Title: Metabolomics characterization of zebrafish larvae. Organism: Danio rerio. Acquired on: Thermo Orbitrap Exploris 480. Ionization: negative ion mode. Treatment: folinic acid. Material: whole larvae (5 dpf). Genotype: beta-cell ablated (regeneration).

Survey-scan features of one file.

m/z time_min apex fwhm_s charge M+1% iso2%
130.087 7.43 1.3e5 18 - - -
318.143 7.45 3.4e5 5 - - -
314.905 7.45 2.9e5 8 - - -
414.034 7.45 2.9e5 5 - - -
243.099 7.45 2.6e5 5 - - -
254.123 7.45 2.5e5 3 - - -
442.017 7.45 1.7e5 6 - - -
175.946 7.45 1.1e5 8 - - -
330.870 7.45 9.9e4 3 - - -
337.054 7.45 9.4e4 4 - - -
171.006 7.45 6.8e4 7 - - -
240.107 7.46 1.6e5 3 - - -
272.110 7.46 1.1e5 4 - - -
319.043 7.46 1.1e5 5 - - -
314.881 7.46 1.1e5 6 - - -
275.017 7.46 8.4e4 4 - - -
217.083 7.47 5.2e5 5 - - -
227.104 7.47 4.8e5 7 - - -
560.089 7.47 4.5e5 5 - - -
689.149 7.47 4.2e5 5 - - -
540.054 7.47 4.2e5 5 - - -
263.475 7.47 3.7e5 5 2 33 -
520.004 7.47 3.7e5 5 - - -
264.039 7.47 3.1e5 5 - - -
260.089 7.47 2.8e5 5 - - -
603.965 7.47 2.8e5 4 - - -
285.049 7.47 2.7e5 5 - - -
191.067 7.47 2.4e5 3 - - -
205.989 7.47 2.1e5 5 - - -
587.978 7.47 2.1e5 3 - - -
178.973 7.47 2.0e5 5 - - -
559.087 7.47 1.7e5 4 - - -
293.486 7.47 1.6e5 5 - - -
454.976 7.47 1.5e5 3 - - -
361.452 7.47 1.4e5 3 - - -
302.452 7.47 1.3e5 4 - - -
276.937 7.47 1.3e5 3 - - -
457.036 7.47 1.3e5 5 - - -
199.001 7.47 1.2e5 4 - - -
219.062 7.47 1.2e5 2 - - -
